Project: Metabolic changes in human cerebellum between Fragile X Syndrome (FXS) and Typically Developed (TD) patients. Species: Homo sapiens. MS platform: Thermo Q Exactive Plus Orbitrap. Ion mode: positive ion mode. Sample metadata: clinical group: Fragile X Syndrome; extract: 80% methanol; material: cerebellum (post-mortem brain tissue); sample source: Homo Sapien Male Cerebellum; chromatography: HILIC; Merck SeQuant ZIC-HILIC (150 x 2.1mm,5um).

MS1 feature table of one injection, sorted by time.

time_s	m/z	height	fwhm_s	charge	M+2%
188	201.160	2.2e4	31	-	-
189	79.022	7.5e4	16	-	-
189	89.073	3.5e4	197	-	-
189	640.586	2.7e4	18	-	-
189	433.254	2.6e4	29	-	-
189	206.025	2.4e4	12	-	-
189	825.771	2.2e4	15	-	-
189	417.314	2.1e4	34	-	-
189	522.597	1.9e4	31	-	-
189	364.342	1.9e4	9	-	-
189	198.124	1.6e4	26	-	-
191	190.050	3.1e4	45	-	-
191	134.081	3.0e4	12	-	-
191	231.134	2.6e4	70	-	-
191	218.175	2.5e4	15	-	-
191	669.621	2.2e4	48	-	-
191	166.123	1.6e4	12	-	-
191	100.051	1.6e4	23	-	-
192	124.052	6.3e4	10	-	-
192	192.069	5.3e4	26	-	-
192	287.081	4.0e4	85	-	-
192	908.861	3.5e4	45	-	-
192	81.070	2.5e4	28	-	-
192	108.081	2.5e4	13	-	-
192	423.183	1.9e4	12	-	-
194	74.099	4.6e4	12	-	-
194	88.079	4.3e4	25	-	-
194	87.056	2.4e4	76	-	-
194	107.061	1.9e4	16	-	-
194	227.175	1.8e4	23	-	-
194	366.139	1.6e4	15	-	-
195	123.060	4.2e4	9	-	-
195	153.102	3.0e4	19	-	-
195	212.081	3.0e4	38	-	-
195	285.334	2.4e4	22	-	-
195	610.576	1.7e4	10	-	-
196	278.248	2.4e4	117	-	-
198	106.053	3.6e4	146	-	-
198	179.126	3.3e4	67	-	-
198	400.378	3.3e4	50	-	-
198	107.049	2.0e4	54	-	-
198	372.346	1.9e4	13	-	-
199	212.084	6.5e4	40	-	-
199	219.174	2.9e4	102	-	-
199	122.077	2.9e4	21	-	-
199	120.066	2.6e4	18	-	-
199	187.144	2.2e4	45	-	-
199	223.119	2.2e4	29	-	-
199	881.834	1.9e4	19	-	-
199	319.054	1.9e4	13	-	-
201	126.066	2.5e4	35	-	-
201	168.123	2.5e4	23	-	-
201	667.641	2.3e4	19	-	-
201	274.092	2.2e4	22	-	-
201	533.540	2.1e4	45	-	-
201	146.165	2.1e4	28	-	-
201	229.235	2.1e4	28	-	-
201	256.263	2.0e4	40	-	-
202	124.087	7.0e4	31	-	-
202	153.066	4.5e4	19	-	-
202	143.118	3.2e4	91	-	-
202	141.983	2.9e4	95	-	-
202	697.652	1.7e4	35	-	-
202	183.102	1.6e4	9	-	-
202	437.344	1.5e4	7	-	-
204	212.087	6.8e4	26	-	-
204	188.092	5.6e4	22	-	-
204	134.081	4.1e4	25	-	-
204	113.112	3.6e4	59	-	-
204	156.102	3.4e4	217	-	-
204	165.139	2.7e4	12	-	-
204	150.007	2.3e4	34	-	-
204	243.185	2.2e4	19	-	-
204	466.410	2.0e4	40	-	-
205	418.379	3.0e4	23	-	-
205	231.111	2.5e4	41	-	-
205	150.091	2.5e4	21	-	-
205	640.586	2.2e4	22	-	-
205	230.175	2.1e4	25	-	-
205	401.247	1.8e4	12	-	-
205	108.081	1.8e4	15	-	-
207	666.468	2.1e4	19	-	-
207	256.175	2.1e4	35	-	-
208	246.170	7.2e4	23	-	-
208	164.107	2.9e4	28	-	-
208	128.082	2.4e4	23	-	-
208	209.154	2.4e4	56	-	-
208	522.597	2.3e4	44	-	-
208	199.011	2.3e4	22	-	-
210	203.139	2.5e4	25	-	-
210	445.164	2.4e4	51	-	-
210	639.610	1.8e4	18	-	-
210	184.889	1.7e4	10	-	-
211	141.102	2.1e4	26	-	-
211	423.182	2.0e4	22	-	-
213	212.081	2.8e4	48	-	-
213	126.103	2.4e4	23	-	-
213	137.025	2.3e4	7	-	-
213	209.069	2.1e4	9	-	-
213	112.100	1.8e4	19	-	-
